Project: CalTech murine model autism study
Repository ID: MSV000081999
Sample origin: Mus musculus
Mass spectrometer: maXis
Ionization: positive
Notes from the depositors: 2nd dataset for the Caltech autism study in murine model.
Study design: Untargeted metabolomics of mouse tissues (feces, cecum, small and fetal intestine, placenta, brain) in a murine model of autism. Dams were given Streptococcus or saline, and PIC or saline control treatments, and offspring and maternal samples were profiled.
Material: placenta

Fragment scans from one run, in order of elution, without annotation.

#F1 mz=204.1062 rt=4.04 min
Vs over 60%: 204.107
S 25 to 60%: 100.114
M 5 to 25%: 81.072, 83.089, 88.997, 113.019, 114.118, 116.989, 141.957, 158.103, 163.008, 182.976, 186.959, 187.084, 187.984, 199.025, 201.002
W up to 5%: 141.978

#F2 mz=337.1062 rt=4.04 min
Vs over 60%: 337.103
M 5 to 25%: 155.000, 165.021, 183.037, 192.972, 201.161, 204.993, 214.043, 239.045, 259.967, 260.073, 264.939, 265.100, 273.950, 282.942, 283.014, 312.943, 319.137, 335.005, 335.169
W up to 5%: 183.017, 222.982

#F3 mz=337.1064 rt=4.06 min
Vs over 60%: 337.104
M 5 to 25%: 100.995, 120.914, 126.968, 151.034, 162.975, 174.967, 183.103, 195.045, 201.005, 205.002, 206.969, 221.003, 249.022, 251.011, 258.063, 276.017, 284.980, 291.998, 293.979
W up to 5%: 83.020, 117.069, 309.123, 319.110

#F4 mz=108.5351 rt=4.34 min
Vs over 60%: 98.512
S 25 to 60%: 87.004
M 5 to 25%: 97.513, 101.016

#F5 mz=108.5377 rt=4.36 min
Vs over 60%: 87.005, 96.011
S 25 to 60%: 77.005, 105.015
M 5 to 25%: 78.940

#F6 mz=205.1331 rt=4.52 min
Vs over 60%: 205.132
M 5 to 25%: 86.062, 113.017, 145.932, 162.007, 165.007, 173.065, 174.029

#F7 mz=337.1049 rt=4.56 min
Vs over 60%: 337.109
M 5 to 25%: 131.003, 140.997, 159.052, 161.064, 207.018, 211.044, 222.881, 223.071, 235.061, 236.226, 236.960, 237.113, 245.049, 256.101, 263.918, 267.068, 268.029, 268.082, 270.902, 305.943, 314.031, 315.924, 318.900, 332.226, 333.183, 335.166, 335.222

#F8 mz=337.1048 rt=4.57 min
Vs over 60%: 337.106
M 5 to 25%: 160.081, 186.018, 214.961, 233.990, 261.188, 278.024, 282.046, 285.220, 305.043, 313.150, 335.149
W up to 5%: 145.046, 166.087, 174.050, 246.995, 262.917, 319.292

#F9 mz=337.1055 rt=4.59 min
Vs over 60%: 337.104
M 5 to 25%: 104.048, 129.996, 133.087, 149.009, 174.027, 176.971, 179.974, 204.173, 213.927, 219.066, 219.863, 245.984, 247.725, 255.047, 262.915, 264.998, 278.061, 282.989, 288.991, 291.149, 292.941, 296.003, 301.070, 310.998
W up to 5%: 165.007, 219.980, 222.869

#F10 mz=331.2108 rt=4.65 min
Vs over 60%: 331.210
M 5 to 25%: 167.024, 174.960, 187.028, 220.993, 241.051, 255.998, 301.976, 329.189
W up to 5%: 149.008, 158.948, 171.974, 210.946, 211.992, 221.031, 233.022, 237.086, 251.172, 253.145, 254.951, 257.013, 259.012, 275.207, 285.036, 292.262, 300.946, 314.958, 325.055

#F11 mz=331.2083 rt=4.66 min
Vs over 60%: 331.210
M 5 to 25%: 149.061, 175.150, 329.194
W up to 5%: 109.105, 127.110, 147.109, 150.070, 156.982, 157.005, 182.211, 185.036, 188.870, 192.913, 227.192, 239.040, 243.096, 243.981, 245.084, 256.007, 256.989, 257.017, 257.079, 264.067, 272.998, 286.024, 295.741, 302.953

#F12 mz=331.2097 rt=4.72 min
Vs over 60%: 331.211
M 5 to 25%: 109.101, 117.906, 127.105, 149.060, 150.063, 155.012, 204.991, 227.034, 229.217, 231.026, 233.073, 256.150, 274.953, 278.034, 284.239, 295.051, 303.009, 313.247, 314.934, 317.015, 319.955, 323.045, 323.126, 327.031, 329.186, 329.229
